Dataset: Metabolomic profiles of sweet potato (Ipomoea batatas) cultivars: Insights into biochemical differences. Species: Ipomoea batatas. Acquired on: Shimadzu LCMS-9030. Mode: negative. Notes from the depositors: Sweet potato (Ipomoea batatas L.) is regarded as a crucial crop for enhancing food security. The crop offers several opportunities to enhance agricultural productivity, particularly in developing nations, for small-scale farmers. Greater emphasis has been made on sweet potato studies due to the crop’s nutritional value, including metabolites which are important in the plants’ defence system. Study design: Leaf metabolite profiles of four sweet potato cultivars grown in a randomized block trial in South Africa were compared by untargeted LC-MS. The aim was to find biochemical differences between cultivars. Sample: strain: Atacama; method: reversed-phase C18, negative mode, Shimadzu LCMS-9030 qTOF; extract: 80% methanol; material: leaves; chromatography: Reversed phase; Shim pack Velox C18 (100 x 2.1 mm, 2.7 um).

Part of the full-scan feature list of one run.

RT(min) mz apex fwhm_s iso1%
3.83 627.1103 4.2e3 10 -
3.83 517.5567 1.9e3 10 -
3.83 442.1263 1.5e3 5 -
3.83 599.1084 1.5e3 12 -
3.83 516.2611 1.5e3 7 -
3.83 514.7067 1.0e3 1 -
3.83 516.6636 4.0e3 10 -
3.83 301.0354 2.7e3 5 -
3.83 518.0743 1.1e3 11 90
3.83 515.5149 3.5e3 9 -
3.83 517.0189 2.0e3 9 76
3.83 927.2603 1.8e3 5 -
3.83 516.9861 1.5e3 10 -
3.83 514.8831 1.2e3 1 -
3.83 514.8259 1.1e3 3 -
3.84 516.6361 3.2e3 11 -
3.84 639.1565 1.7e3 6 -
3.84 516.9034 1.7e3 7 -
3.84 514.9424 1.5e3 3 -
3.84 515.3506 1.4e3 7 -
3.84 517.7850 1.2e3 10 -
3.84 515.0416 2.9e3 2 -
3.84 322.0681 2.7e3 4 -
3.84 339.0515 2.5e3 5 -
3.84 599.1460 2.3e3 5 45
3.84 418.1660 1.1e3 4 -
3.84 661.1598 2.0e3 4 -
3.84 323.0642 1.7e3 3 -
3.84 469.1188 1.1e3 1 -
3.84 415.1285 9.8e2 4 -
3.85 543.0461 3.3e3 9 -
3.85 813.2025 3.0e3 3 59
3.85 440.1109 2.2e3 4 -
3.85 553.0908 2.2e3 10 -
3.85 666.2084 1.8e3 4 -
3.85 741.1336 1.1e3 4 -
3.85 512.5997 1.1e3 2 -
3.85 727.1865 1.0e3 3 -
3.85 753.0805 3.7e3 4 41
3.85 579.1364 3.4e3 4 -
3.85 725.1725 3.2e3 4 -
3.85 999.2162 1.3e3 9 -
3.85 345.0657 1.3e3 5 -
3.85 754.0806 1.3e3 4 -
3.85 775.1325 1.1e3 1 -
3.86 469.0497 4.1e3 4 -
3.86 453.0651 3.5e3 8 25
3.86 517.2033 2.3e3 10 -
3.86 903.2048 1.9e3 3 -
3.86 516.9328 1.4e3 2 -
3.86 433.2087 2.9e3 5 26
3.86 743.1634 2.3e3 3 39
3.86 871.1779 2.1e3 12 -
3.86 499.1473 1.9e3 2 -
3.86 512.1383 1.6e3 11 -
3.86 881.2209 1.5e3 4 -
3.86 512.8128 1.2e3 3 -
3.86 855.1888 1.1e3 3 -
3.86 346.0695 1.1e3 4 -
3.86 845.0883 1.1e3 3 -
3.86 785.1671 9.8e2 3 -
3.86 723.1584 3.6e3 13 44
3.86 491.1212 3.4e3 7 31
3.86 369.1099 1.8e3 4 -
3.86 726.1761 1.2e3 4 -
3.86 483.0670 1.2e3 6 -
3.86 580.1390 1.0e3 5 -
3.87 835.1751 3.1e3 4 55
3.87 513.2026 2.4e3 11 40
3.87 514.9665 2.2e3 2 -
3.87 417.0837 2.1e3 4 34
3.87 337.0568 1.4e3 4 -
3.87 518.2473 1.4e3 8 -
3.87 769.1998 1.3e3 4 -
3.87 470.0538 1.2e3 4 -
3.87 715.1918 1.1e3 3 -
3.87 896.2007 1.0e3 3 -
3.87 515.6823 3.5e3 2 -
3.87 805.1683 3.2e3 4 50
3.87 515.5334 2.1e3 4 -
3.87 299.9543 2.0e3 2 -
3.87 995.2224 1.2e3 2 -
3.87 853.1860 9.9e2 5 -
3.88 517.6445 2.0e3 10 -
3.88 306.9769 1.8e3 5 -
3.88 823.2356 1.6e3 5 -
3.88 771.1785 1.4e3 1 -
3.88 299.9622 1.3e3 4 -
3.88 964.2637 1.2e3 4 -
3.88 969.2697 1.9e3 4 41
3.88 859.2344 2.6e3 4 45
3.88 779.1810 2.5e3 4 -
3.88 466.0978 1.2e3 5 -
3.88 820.2174 1.1e3 4 -
3.88 807.2108 9.8e2 2 -
3.89 869.2042 3.5e3 6 -
3.89 989.2393 2.2e3 4 -
3.89 343.1076 2.0e3 5 -
3.89 822.2341 1.9e3 5 -
3.89 635.1497 1.9e3 7 -
3.89 755.1837 1.5e3 7 -
3.89 511.0909 1.4e3 4 -
3.89 516.3673 1.4e3 2 -
3.89 433.0969 1.2e3 1 -
3.89 300.0275 1.1e3 7 -
3.89 871.2189 9.9e2 1 -
3.89 514.9498 1.9e3 2 -
3.89 881.1259 1.1e3 4 -
3.90 447.1339 2.4e3 4 -
3.90 225.0228 2.3e3 5 -
3.90 565.1939 9.9e2 7 -
3.90 963.2592 2.2e3 4 -
3.90 305.9828 2.0e3 5 -
3.90 901.2192 1.4e3 3 -
3.90 734.6010 1.1e3 4 -
3.90 513.0059 1.1e3 2 -
3.90 901.1886 1.5e3 7 -
3.90 629.1967 1.4e3 9 -
3.90 173.0455 1.2e3 5 -
3.90 990.2396 1.1e3 4 -
3.90 985.2575 9.9e2 5 -
3.91 760.1158 2.9e3 5 78
3.91 993.2335 2.0e3 6 56
3.91 753.1053 1.6e3 2 -
3.91 902.1957 1.4e3 3 -
3.91 687.1157 1.1e3 7 -
3.91 324.0837 2.5e3 5 -
3.91 981.2714 1.8e3 2 -
3.91 519.1959 1.5e3 5 -
3.91 823.1595 3.0e3 4 53
3.91 502.5528 2.4e3 7 -
3.91 734.1001 1.6e3 5 -
3.91 614.0377 1.5e3 11 -
3.91 870.1906 1.3e3 3 -
3.91 915.1677 1.3e3 4 -
3.91 543.1157 1.3e3 3 -
3.91 476.0362 1.2e3 6 -
3.91 710.1807 1.1e3 6 -
3.91 983.2309 1.0e3 4 -
3.92 463.2551 2.6e3 2 40
3.92 863.1726 1.8e3 4 -
3.92 611.1186 1.6e3 10 -
3.92 783.1830 1.5e3 4 -
3.92 377.1824 1.3e3 2 -
3.92 401.0890 1.1e3 6 -
3.92 597.1861 1.1e3 5 -
3.92 729.1455 1.0e3 3 -
3.92 957.2668 3.1e3 2 -
3.92 553.1612 2.6e3 4 37
3.92 509.0883 1.5e3 6 -
3.92 513.1633 1.5e3 5 -
3.92 433.0784 1.4e3 3 -
3.92 821.2032 1.3e3 4 -
3.92 525.1066 1.2e3 7 -
3.92 883.1400 1.1e3 3 -
3.92 429.1442 1.1e3 7 -
3.92 544.1236 1.1e3 2 -
3.93 781.2025 2.9e3 4 49
3.93 511.0889 1.5e3 4 -
3.93 515.4584 9.8e2 1 -
3.93 696.1617 3.1e3 17 41
3.93 475.2194 2.1e3 7 -
3.93 573.0800 1.3e3 1 -
3.93 969.2922 1.2e3 4 -
3.93 967.2903 3.4e3 6 -
3.93 767.1851 2.9e3 7 -
3.93 339.1092 2.0e3 5 -
3.93 927.2609 1.6e3 4 -
3.93 315.0511 1.3e3 5 -
3.93 717.1474 1.3e3 5 -
3.93 665.1538 1.3e3 12 -
3.93 637.1656 9.9e2 3 -
3.94 515.0062 2.1e3 1 -
3.94 357.1559 1.8e3 5 -
3.94 453.1478 1.6e3 2 -
3.94 710.1743 1.5e3 6 -
3.94 479.1964 1.2e3 4 -
3.94 473.2041 1.1e3 16 -
3.94 639.1394 1.1e3 4 -
3.94 547.1125 1.0e3 2 -
3.94 762.0922 1.0e3 5 -
3.94 449.1027 2.1e3 4 -
3.95 543.1248 2.3e3 6 38
3.95 815.2062 2.1e3 9 58
3.95 968.2940 1.8e3 5 -
3.95 495.0438 1.4e3 10 -
3.95 588.2491 1.4e3 5 -
3.95 768.1869 1.2e3 11 -
3.95 541.1001 1.2e3 5 -
3.95 528.0544 3.3e3 5 -
3.95 872.1815 1.1e3 14 -
3.95 497.0231 1.0e3 3 -
3.95 396.0114 4.2e3 5 -
3.95 411.1336 2.7e3 6 -
3.95 977.2274 2.3e3 3 -
3.95 727.2223 1.8e3 4 -
3.95 573.0702 1.2e3 3 -
3.95 739.1447 1.0e3 2 -
3.96 529.1002 2.8e3 9 -
3.96 193.5189 2.2e3 4 -
